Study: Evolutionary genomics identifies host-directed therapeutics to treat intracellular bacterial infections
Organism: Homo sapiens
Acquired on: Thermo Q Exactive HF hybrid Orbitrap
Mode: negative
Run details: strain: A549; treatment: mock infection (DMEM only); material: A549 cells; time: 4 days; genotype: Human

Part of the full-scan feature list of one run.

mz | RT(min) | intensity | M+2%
155.952 | 3.56 | 1.5e5 | -
101.024 | 3.56 | 1.2e5 | -
146.983 | 3.57 | 5.6e5 | -
239.003 | 3.57 | 3.4e5 | -
217.012 | 3.57 | 3.4e5 | -
133.051 | 3.57 | 3.3e5 | -
291.007 | 3.57 | 2.8e5 | -
92.996 | 3.57 | 2.3e5 | -
168.067 | 3.57 | 2.0e5 | -
244.985 | 3.57 | 1.3e5 | -
114.998 | 3.57 | 1.3e5 | -
115.043 | 3.57 | 1.2e5 | -
146.987 | 3.57 | 1.1e5 | -
88.788 | 3.58 | 3.1e5 | -
89.262 | 3.58 | 3.1e5 | -
127.001 | 3.58 | 2.4e5 | -
249.866 | 3.60 | 1.5e5 | -
174.002 | 3.61 | 1.3e5 | -
94.925 | 3.61 | 1.2e5 | -
217.065 | 3.62 | 1.6e5 | -
199.072 | 3.62 | 1.2e5 | -
162.999 | 3.63 | 1.1e5 | -
233.155 | 3.63 | 3.0e5 | -
92.928 | 3.63 | 1.8e5 | -
158.847 | 3.63 | 1.7e5 | -
144.030 | 3.63 | 1.7e5 | -
214.897 | 3.64 | 1.1e5 | -
191.014 | 3.64 | 1.1e5 | -
357.062 | 3.65 | 1.0e5 | -
99.926 | 3.65 | 5.4e5 | -
215.886 | 3.65 | 5.1e5 | -
425.050 | 3.65 | 2.0e5 | -
127.001 | 3.65 | 1.8e5 | -
119.947 | 3.65 | 1.2e5 | -
91.005 | 3.66 | 1.5e5 | -
96.970 | 3.68 | 1.3e5 | -
321.076 | 3.69 | 5.4e5 | -
291.000 | 3.69 | 1.0e5 | -
125.873 | 3.70 | 1.8e5 | -
127.870 | 3.70 | 1.1e5 | -
187.050 | 3.70 | 1.4e5 | -
343.058 | 3.71 | 1.8e5 | -
202.038 | 3.71 | 1.1e5 | -
132.035 | 3.72 | 1.2e5 | -
289.003 | 3.72 | 2.8e5 | -
233.040 | 3.75 | 1.8e5 | -
73.029 | 3.76 | 9.9e5 | -
91.019 | 3.76 | 2.4e5 | -
269.018 | 3.77 | 5.1e5 | -
88.004 | 3.77 | 1.1e5 | -
294.040 | 3.77 | 5.6e5 | -
229.033 | 3.77 | 4.1e5 | -
371.053 | 3.77 | 3.6e5 | -
463.097 | 3.77 | 3.4e5 | -
345.037 | 3.77 | 1.5e5 | -
196.811 | 3.77 | 1.4e5 | -
134.895 | 3.77 | 1.3e5 | -
233.004 | 3.77 | 1.1e5 | -
182.988 | 3.77 | 1.1e5 | -
316.022 | 3.78 | 1.9e5 | -
142.051 | 3.78 | 1.7e5 | -
198.808 | 3.78 | 1.5e5 | -
100.004 | 3.79 | 1.9e5 | -
393.883 | 3.79 | 1.7e5 | -
391.886 | 3.79 | 2.0e5 | -
268.025 | 3.80 | 1.5e5 | -
279.009 | 3.80 | 1.1e5 | -
117.014 | 3.81 | 1.1e6 | -
117.012 | 3.81 | 4.8e5 | -
134.865 | 3.81 | 3.2e5 | -
278.864 | 3.81 | 1.4e5 | -
89.008 | 3.82 | 1.0e6 | -
243.881 | 3.82 | 2.9e5 | -
350.074 | 3.82 | 1.2e5 | -
206.915 | 3.83 | 6.6e5 | -
193.815 | 3.83 | 2.9e5 | -
337.030 | 3.83 | 1.0e5 | -
201.997 | 3.83 | 3.2e5 | -
260.970 | 3.83 | 3.0e5 | -
257.947 | 3.83 | 2.4e5 | -
275.865 | 3.83 | 2.0e5 | -
208.912 | 3.83 | 1.9e5 | -
136.863 | 3.83 | 1.7e5 | -
174.077 | 3.83 | 1.6e5 | -
387.027 | 3.83 | 1.5e5 | -
132.923 | 3.83 | 1.4e5 | -
305.023 | 3.83 | 1.3e5 | -
355.909 | 3.83 | 1.3e5 | -
200.998 | 3.83 | 1.2e5 | -
259.962 | 3.83 | 1.0e5 | -
216.944 | 3.84 | 1.1e6 | -
349.071 | 3.84 | 9.7e5 | -
241.884 | 3.84 | 5.2e5 | -
273.002 | 3.84 | 4.8e5 | -
231.012 | 3.84 | 2.9e5 | -
308.998 | 3.84 | 2.2e5 | -
271.963 | 3.84 | 2.1e5 | -
287.957 | 3.84 | 1.4e5 | -
223.020 | 3.84 | 1.4e5 | -
117.377 | 3.84 | 1.3e5 | -
116.663 | 3.84 | 1.3e5 | -
338.877 | 3.84 | 1.1e5 | -
155.866 | 3.84 | 1.1e5 | -
288.965 | 3.85 | 5.4e5 | -
235.046 | 3.85 | 3.4e5 | -
185.007 | 3.85 | 2.8e5 | -
162.982 | 3.85 | 2.3e5 | -
91.020 | 3.85 | 2.2e5 | -
351.009 | 3.85 | 1.2e5 | -
339.008 | 3.85 | 1.1e5 | -
177.042 | 3.85 | 1.1e5 | -
188.998 | 3.85 | 1.1e5 | -
213.078 | 3.86 | 1.2e5 | -
118.025 | 3.87 | 2.0e5 | -
310.947 | 3.87 | 1.5e5 | -
153.868 | 3.87 | 1.2e5 | -
289.012 | 3.87 | 1.1e5 | -
294.065 | 3.87 | 1.0e5 | -
128.997 | 3.88 | 1.3e5 | -
244.889 | 3.88 | 1.3e5 | -
405.017 | 3.88 | 1.1e5 | -
117.015 | 3.89 | 1.1e6 | -
187.861 | 3.89 | 4.2e5 | -
273.017 | 3.89 | 1.9e5 | -
176.039 | 3.90 | 1.2e6 | -
242.892 | 3.90 | 1.8e5 | -
235.919 | 3.90 | 1.3e5 | -
189.077 | 3.90 | 2.1e5 | -
323.014 | 3.90 | 1.4e5 | -
201.802 | 3.91 | 5.2e5 | -
314.987 | 3.91 | 1.1e5 | -
358.995 | 3.91 | 1.1e5 | -
194.989 | 3.92 | 2.8e5 | -
130.992 | 3.92 | 2.8e5 | -
189.858 | 3.92 | 2.7e5 | -
193.087 | 3.92 | 1.0e5 | -
176.975 | 3.92 | 1.9e5 | -
391.002 | 3.93 | 1.1e5 | -
174.978 | 3.94 | 5.6e5 | -
117.044 | 3.96 | 1.1e6 | -
259.816 | 3.97 | 3.2e5 | -
82.972 | 3.97 | 1.9e5 | -
255.822 | 3.98 | 8.5e5 | -
276.992 | 3.98 | 1.6e5 | -
119.947 | 3.98 | 1.0e5 | -
116.997 | 4.01 | 5.3e5 | -
101.934 | 4.01 | 1.4e5 | -
145.924 | 4.01 | 1.1e5 | -
89.020 | 4.03 | 1.2e5 | -
257.819 | 4.03 | 8.3e5 | -
215.886 | 4.03 | 3.2e5 | -
92.928 | 4.03 | 1.1e5 | -
213.889 | 4.04 | 5.0e5 | -
171.947 | 4.04 | 4.7e5 | -
117.044 | 4.04 | 2.7e5 | -
125.873 | 4.04 | 1.3e5 | -
201.957 | 4.04 | 1.1e5 | -
201.038 | 4.05 | 2.2e5 | -
78.919 | 4.05 | 1.0e6 | -
91.020 | 4.05 | 2.3e5 | -
89.009 | 4.06 | 7.4e5 | -
203.050 | 4.07 | 3.2e5 | -
178.920 | 4.07 | 1.6e5 | -
146.983 | 4.07 | 1.5e5 | -
90.988 | 4.10 | 2.0e5 | -
127.001 | 4.10 | 1.3e5 | -
68.996 | 4.11 | 3.6e5 | -
334.951 | 4.11 | 1.0e5 | -
61.988 | 4.12 | 1.1e6 | -
311.975 | 4.13 | 1.3e5 | -
153.067 | 4.14 | 9.2e5 | -
89.009 | 4.14 | 5.1e5 | -
332.953 | 4.14 | 1.0e5 | -
89.040 | 4.16 | 4.8e5 | -
91.020 | 4.16 | 2.2e5 | -
90.988 | 4.16 | 2.1e5 | -
310.971 | 4.17 | 1.3e6 | -
243.755 | 4.17 | 1.1e6 | -
259.836 | 4.17 | 1.8e5 | -
345.037 | 4.17 | 1.4e5 | -
245.752 | 4.18 | 3.3e5 | -
89.028 | 4.18 | 1.7e5 | -
113.989 | 4.19 | 1.4e5 | -
239.760 | 4.21 | 1.0e6 | -
357.062 | 4.21 | 4.4e5 | -
138.875 | 4.21 | 1.3e5 | -
136.877 | 4.21 | 1.3e5 | -
90.987 | 4.22 | 2.3e5 | -
116.996 | 4.22 | 1.0e5 | -
61.988 | 4.24 | 1.2e6 | -
89.040 | 4.24 | 3.4e5 | -
204.791 | 4.28 | 6.2e5 | -
89.028 | 4.28 | 1.2e5 | -
206.789 | 4.28 | 1.0e6 | -
89.040 | 4.28 | 3.3e5 | -
61.988 | 4.31 | 1.2e6 | -
235.926 | 4.31 | 2.6e5 | -
179.035 | 4.31 | 2.3e5 | -
299.772 | 4.31 | 3.5e5 | -
303.767 | 4.31 | 2.7e5 | -
